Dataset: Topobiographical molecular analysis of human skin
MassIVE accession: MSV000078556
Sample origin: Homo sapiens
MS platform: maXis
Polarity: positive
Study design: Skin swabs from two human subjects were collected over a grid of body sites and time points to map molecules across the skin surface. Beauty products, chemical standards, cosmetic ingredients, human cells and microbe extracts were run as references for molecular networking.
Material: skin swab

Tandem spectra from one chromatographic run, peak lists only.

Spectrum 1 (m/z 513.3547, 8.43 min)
large (25-100%): 513.357	297.216. medium (5-25%): 355.254	479.381	397.273	298.217	153.052	356.257	133.102	249.192	260.168	323.303	477.387	494.477	233.016	142.014	150.136	209.122	229.147	281.219	455.309	173.972	238.051	341.229	480.429	160.970	271.200	429.280.

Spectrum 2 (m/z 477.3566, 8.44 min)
large (25-100%): 477.354. medium (5-25%): 183.141	475.373	294.224	375.253	149.122	409.339	155.113	211.166	122.110	215.143	246.042	306.244	439.233	462.388	390.205	393.227	442.385	452.259	149.057	163.078	199.136	435.366	445.326	475.777. small (0-5%): 123.114	125.096	156.986.

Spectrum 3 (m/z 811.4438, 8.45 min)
large (25-100%): 365.135	469.293	366.137. medium (5-25%): 470.293	471.299. small (0-5%): 367.148	197.147	808.579	809.502	413.274	177.166	425.404	211.099	417.335	808.649	163.078	212.120	499.344	796.608	117.093	484.325	801.560	137.056	177.092	221.219	391.376	419.319	511.332.

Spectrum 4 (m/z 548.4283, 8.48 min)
large (25-100%): 539.909	540.412	548.424	173.152. medium (5-25%): 542.391	295.230	231.192	298.742	328.256	540.909	115.113	546.407	543.388	117.091	356.782	545.375	233.176	174.160	293.205	465.361	542.893	115.075	279.711	289.240	357.279	385.806	212.181	118.096.

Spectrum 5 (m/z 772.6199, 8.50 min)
large (25-100%): 337.103	457.291	772.614	338.107. medium (5-25%): 458.293	503.309	339.115	366.140	433.329	365.135	770.509	205.107	148.073	159.882	173.095	467.301	221.134	189.161	297.226	755.574	101.060	207.037	277.206	347.223	349.160	699.396	766.998	769.496.

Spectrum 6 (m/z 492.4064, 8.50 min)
large (25-100%): 209.153	127.111	227.162	125.094	123.080. medium (5-25%): 155.108	307.263	191.142	149.060	99.047	308.265	173.135	165.131	210.158	109.100	177.089	133.099	105.072	223.165	95.084	107.085	143.104	151.113	119.086	149.099	91.056	265.931	94.076.

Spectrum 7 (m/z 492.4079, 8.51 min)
large (25-100%): 209.154	307.260	149.060	127.112	227.164	191.145	125.097	149.133	492.401	143.106. medium (5-25%): 105.034	210.158	109.102	123.079	151.113	228.161	107.083	137.097	221.155	490.356	119.086	217.195	93.068	150.065	223.171	191.178	135.119	173.127.

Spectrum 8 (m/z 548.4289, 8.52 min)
large (25-100%): 548.428	539.914	540.413	540.910. medium (5-25%): 542.893	542.391	173.152	269.720	231.194	330.238	115.111	298.740	543.394	117.091	243.171	277.214	541.414	233.175	175.129	295.223	327.754	336.784	348.280	291.205	282.269	347.286	356.781	482.374.

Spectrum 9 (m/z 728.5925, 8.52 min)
large (25-100%): 728.592. medium (5-25%): 711.568	712.570	309.187	337.105	385.369	725.573	265.173	263.162	693.595	725.502	386.365	726.547	413.282	99.047	117.104	175.138	121.101	145.121	113.094	147.118	338.102	341.331	117.089	177.111	343.148	415.387	455.283.

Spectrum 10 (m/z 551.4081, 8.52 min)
large (25-100%): 551.404	548.426	548.928	549.467	542.387	539.908	548.458	549.427	540.411	542.889	269.716. medium (5-25%): 243.172	540.914	541.416	173.150	233.177	291.217	549.366	117.089	270.223	327.765	543.385	272.203	543.894	115.112	541.926	422.342	533.456.

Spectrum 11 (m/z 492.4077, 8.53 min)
large (25-100%): 127.111	209.155	227.166	149.059	307.261	109.102	125.098	210.159	492.402	151.113	123.115	308.268	143.107	217.192	163.076. medium (5-25%): 191.141	293.254	123.080	105.034	149.129	490.353	121.100	148.127	294.254	489.349	111.085	169.130	99.046.

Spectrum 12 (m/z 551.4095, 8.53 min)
large (25-100%): 551.404	548.926	539.910	540.415	542.393	548.428	549.432. medium (5-25%): 542.898	540.910	115.111	173.155	214.150	175.134	117.092	291.211	231.198	243.180	274.211	283.272	541.417	299.252	197.116	299.741	337.273	535.404	285.695	293.243	541.006.

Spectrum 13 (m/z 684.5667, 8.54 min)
large (25-100%): 684.559	667.534. medium (5-25%): 668.534	682.569	579.479	341.339	366.135	177.118	443.297	681.477	165.047	596.784	241.110	245.135	342.345	401.264	649.354	112.045	149.027	269.246	537.323	228.152	429.243	590.471	619.441	682.490. small (0-5%): 241.197	365.194.

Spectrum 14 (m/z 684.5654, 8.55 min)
large (25-100%): 684.564	667.533. medium (5-25%): 603.438	682.508	341.337	681.484	681.559	367.140	415.253	339.118	233.195	229.153	327.205	415.290	107.090	267.005	366.134	425.357	93.074	251.149	269.242	277.146	668.522	149.129	195.138	309.188	317.222	400.241.

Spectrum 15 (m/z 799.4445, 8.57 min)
large (25-100%): 365.135	457.290	366.136	458.295. medium (5-25%): 624.554	795.699	378.309. small (0-5%): 541.346	143.104	423.335	483.368	583.846	797.607	183.098	227.120	291.200	409.339	619.254	795.559	105.030	160.093	161.136	273.162	367.144	368.882	536.425	581.394	749.570.

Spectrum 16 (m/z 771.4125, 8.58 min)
large (25-100%): 457.292	337.105	338.106	458.295. medium (5-25%): 395.323	459.303	769.603	125.001	212.100	410.361	150.063	441.390	139.105	199.117	262.077	482.366	759.692	277.163	462.273	179.087	197.960	210.181	276.200	479.357	753.508	269.239	295.228	735.542.

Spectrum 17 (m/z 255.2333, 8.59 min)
large (25-100%): 255.231. medium (5-25%): 164.080	195.183	164.980	163.147	213.943	243.035	211.209	163.078.

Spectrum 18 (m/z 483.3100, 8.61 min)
large (25-100%): 483.306. medium (5-25%): 141.114	481.375	480.377. small (0-5%): 173.097	209.113	451.359	129.093	139.070	214.111	282.281	481.274	177.097	341.313	387.159	481.554	203.025	207.101	278.820	99.049	142.111	400.309	449.350	149.061	211.134	410.079	128.060	225.182.

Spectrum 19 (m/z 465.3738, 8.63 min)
large (25-100%): 465.369. medium (5-25%): 447.401	463.359	195.123	139.070. small (0-5%): 164.077	417.074	446.371	149.061	357.051	133.087	223.169	279.219	445.382	448.411	282.230	421.363	229.162	283.173	427.391	239.234	171.143	204.922	292.259	341.334	396.217	448.465	463.089.

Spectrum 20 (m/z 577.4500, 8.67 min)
large (25-100%): 577.446	568.936	569.430. medium (5-25%): 173.152	571.918	575.478	575.431	269.712	115.113	116.112	243.175	227.202	571.415	285.248	569.944	572.423	214.156	175.135	538.430	243.094	570.443	574.820	512.393	121.060	299.246	354.729	405.326	149.059.

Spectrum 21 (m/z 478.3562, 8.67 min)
large (25-100%): 397.329	281.246	163.075	149.058	295.262	105.034. medium (5-25%): 398.334	150.059	296.264	164.072	282.253	478.349	95.094	476.374	103.020	239.133	355.164	398.247	435.320	157.957	333.272	337.102	443.368	169.082	171.120	227.156	261.186	105.066.

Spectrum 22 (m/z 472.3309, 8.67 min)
large (25-100%): 375.347	376.346	469.382	470.389. medium (5-25%): 151.098	233.077	125.098	392.365	377.358	431.388	151.139	452.433	101.040	231.241	269.115	447.376	109.066	159.118	437.364	247.131	97.066	127.151	133.086	134.097	211.148	313.307	341.313	375.268.

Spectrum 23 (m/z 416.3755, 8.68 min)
large (25-100%): 281.247. medium (5-25%): 282.250	177.090	309.276	163.132	295.257. small (0-5%): 136.131	413.285	399.347	400.350	237.214	117.089	283.243	105.036	145.125	208.108	269.014	413.315	113.062	159.141	397.351	107.084	169.193	121.101	133.086	133.107	151.095	171.138.

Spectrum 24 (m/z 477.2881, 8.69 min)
large (25-100%): 295.261	397.328	149.059	281.246. medium (5-25%): 296.268	163.074	475.326	105.034	211.099	164.078	150.063	398.332	477.287	459.307	462.328	233.225	251.234	277.156	475.384	176.016	94.863	137.138	223.223	311.360	111.079	397.030	437.336	123.116.

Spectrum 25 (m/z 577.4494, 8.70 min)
large (25-100%): 577.446	568.931. medium (5-25%): 569.434	173.154	571.908	571.410	569.937	115.112	327.767	243.175. small (0-5%): 298.740	269.719	231.195	117.090	214.154	570.448	241.200	574.481	572.415	347.284	233.174	270.217	405.324	289.236	414.830	272.201	299.240	575.430.

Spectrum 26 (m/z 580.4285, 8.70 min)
large (25-100%): 580.428	577.948	577.447	568.930	578.444	571.411. medium (5-25%): 173.154	569.440	571.913	117.090	231.193	570.437	572.413	569.937	115.112	233.170	174.157	347.271	578.392	269.721	272.197	299.244	298.731. small (0-5%): 487.340	243.173	209.099	446.317.

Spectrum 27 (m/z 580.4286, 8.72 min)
large (25-100%): 580.425	577.447	577.950	568.932	569.436. medium (5-25%): 569.936	578.454	173.153	115.111	571.407	571.909	231.194	117.090	570.433	243.178	233.171	269.721	371.240	356.780	572.417	330.236	174.157	141.112	290.237	357.284. small (0-5%): 270.707	291.217	347.283.

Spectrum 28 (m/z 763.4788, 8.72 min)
large (25-100%): 421.329	365.136. medium (5-25%): 366.138	422.328	423.331	269.246	337.101. small (0-5%): 123.124	173.147	705.494	289.167	365.263	197.136	239.169	279.232	470.285	125.058	197.795	324.986	424.379	581.456	222.105	227.168	233.171	243.100	367.128	141.113	145.102.

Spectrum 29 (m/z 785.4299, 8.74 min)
large (25-100%): 471.305	337.103	783.566	365.135	338.107. medium (5-25%): 472.311	783.080	301.216	783.060	782.601	309.288	782.701	177.128	244.174	750.612	93.070	192.159	443.347	109.107	312.332	336.908	500.202	559.224	272.702	298.749	359.260	175.141	231.193.

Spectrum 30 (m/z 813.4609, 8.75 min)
large (25-100%): 471.309	365.135	366.140. medium (5-25%): 472.314	269.255	468.402	262.263	191.146	229.192	256.098	207.140	163.076	300.164	465.397	766.492	141.087	182.899	409.351	437.351	531.307	563.166	271.243	368.145	522.248	241.215	360.169	499.290	503.342.
